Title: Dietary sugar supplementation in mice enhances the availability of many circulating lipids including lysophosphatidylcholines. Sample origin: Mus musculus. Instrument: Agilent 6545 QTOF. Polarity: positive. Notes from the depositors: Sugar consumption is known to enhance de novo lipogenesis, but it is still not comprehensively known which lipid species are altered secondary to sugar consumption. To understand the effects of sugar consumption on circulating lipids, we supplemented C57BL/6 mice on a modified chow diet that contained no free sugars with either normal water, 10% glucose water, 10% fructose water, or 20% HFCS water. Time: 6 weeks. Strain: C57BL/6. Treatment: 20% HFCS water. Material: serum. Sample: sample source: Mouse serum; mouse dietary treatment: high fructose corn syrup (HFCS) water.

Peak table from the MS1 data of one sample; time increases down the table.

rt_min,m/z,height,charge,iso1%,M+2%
1.46,275.1,8.1e2,-,-,-
1.46,303.1,7.4e2,-,-,-
1.46,267.1,7.1e2,-,-,-
1.46,233.2,6.8e2,-,-,-
1.46,209.1,6.0e2,-,-,-
1.46,233.1,5.7e2,-,-,-
1.46,314.2,7.5e2,-,-,-
1.46,386.2,6.9e2,-,-,-
1.47,297.2,9.3e2,-,-,-
1.47,231.1,8.9e2,-,-,-
1.47,253.2,6.9e2,-,-,-
1.47,246.2,4.7e2,-,-,-
1.47,230.2,4.6e2,-,-,-
1.48,264.9,8.4e2,-,-,-
1.49,245.1,8.1e2,-,-,-
1.49,183.1,3.7e2,-,-,-
1.50,462.8,7.0e2,-,-,-
1.50,203.1,6.9e2,-,-,-
1.50,342.2,4.7e2,-,-,-
1.50,682.8,4.5e2,-,-,-
1.50,300.7,1.3e3,-,-,-
1.50,193.1,7.3e2,-,-,-
1.50,434.8,7.2e2,-,-,-
1.50,330.2,6.2e2,-,-,-
1.50,660.8,4.2e2,-,-,-
1.51,242.9,1.2e3,-,-,-
1.51,504.3,7.1e2,-,-,-
1.51,340.2,6.5e2,-,-,-
1.51,177.1,5.4e2,-,-,-
1.51,372.3,4.2e2,-,-,-
1.51,312.2,4.1e2,-,-,-
1.52,513.4,2.0e3,1,37,-
1.52,440.9,1.2e3,-,-,-
1.52,289.2,1.0e3,-,-,-
1.52,153.1,7.0e2,-,-,-
1.52,287.1,6.6e2,-,-,-
1.52,253.2,6.1e2,-,-,-
1.52,181.1,6.0e2,-,-,-
1.52,356.2,5.4e2,-,-,-
1.52,567.4,5.3e2,-,-,-
1.52,184.2,5.2e2,-,-,-
1.52,236.2,4.9e2,-,-,-
1.52,444.3,4.7e2,-,-,-
1.52,250.2,4.3e2,-,-,-
1.52,416.3,4.1e2,-,-,-
1.52,386.3,3.9e2,-,-,-
1.53,351.2,1.9e3,-,-,-
1.53,1051.7,1.0e3,1,72,-
1.53,202.2,8.3e2,-,-,-
1.53,186.2,6.2e2,-,-,-
1.53,351.9,5.3e2,-,-,-
1.53,333.2,5.0e2,-,-,-
1.53,400.3,4.4e2,-,-,-
1.53,179.1,4.2e2,-,-,-
1.53,585.4,3.6e2,-,-,-
1.53,302.2,3.6e2,-,-,-
1.53,836.8,3.1e2,-,-,-
1.54,351.6,1.6e3,-,-,-
1.54,334.7,6.7e2,-,-,-
1.54,191.1,6.3e2,-,-,-
1.54,223.1,6.2e2,-,-,-
1.54,325.2,4.6e2,-,-,-
1.54,208.1,4.5e2,-,-,-
1.54,237.0,3.6e2,-,-,-
1.54,414.3,3.2e2,-,-,-
1.55,170.1,9.1e2,-,-,-
1.55,250.2,5.4e2,-,-,-
1.55,638.8,5.3e2,-,-,-
1.55,430.3,4.7e2,-,-,-
1.55,238.1,3.9e2,-,-,-
1.55,164.1,3.7e2,-,-,-
1.55,576.4,8.3e2,-,-,-
1.55,576.9,4.7e2,-,-,-
1.55,206.1,3.9e2,-,-,-
1.55,303.2,3.9e2,-,-,-
1.55,259.1,3.1e2,-,-,-
1.56,418.9,1.3e3,-,-,-
1.56,287.1,8.5e2,-,-,-
1.56,238.1,6.9e2,-,-,-
1.56,264.2,5.0e2,-,-,-
1.56,205.1,4.0e2,-,-,-
1.56,239.2,3.6e2,-,-,-
1.56,533.4,3.5e2,-,-,-
1.56,331.2,3.2e2,-,-,-
1.57,616.8,7.5e2,-,-,-
1.57,192.2,6.1e2,-,-,-
1.57,728.4,6.0e2,-,-,-
1.57,684.4,4.5e2,-,-,-
1.57,596.4,4.1e2,-,-,-
1.57,241.1,3.8e2,-,-,-
1.57,1012.7,3.5e2,-,-,-
1.57,516.3,3.4e2,-,-,-
1.58,309.2,6.5e2,-,-,-
1.58,166.1,5.9e2,-,-,-
1.58,167.2,5.9e2,-,-,-
1.58,320.2,5.3e2,-,-,-
1.58,329.2,5.3e2,-,-,-
1.58,175.1,5.1e2,-,-,-
1.58,243.2,4.7e2,-,-,-
1.58,400.3,4.6e2,-,-,-
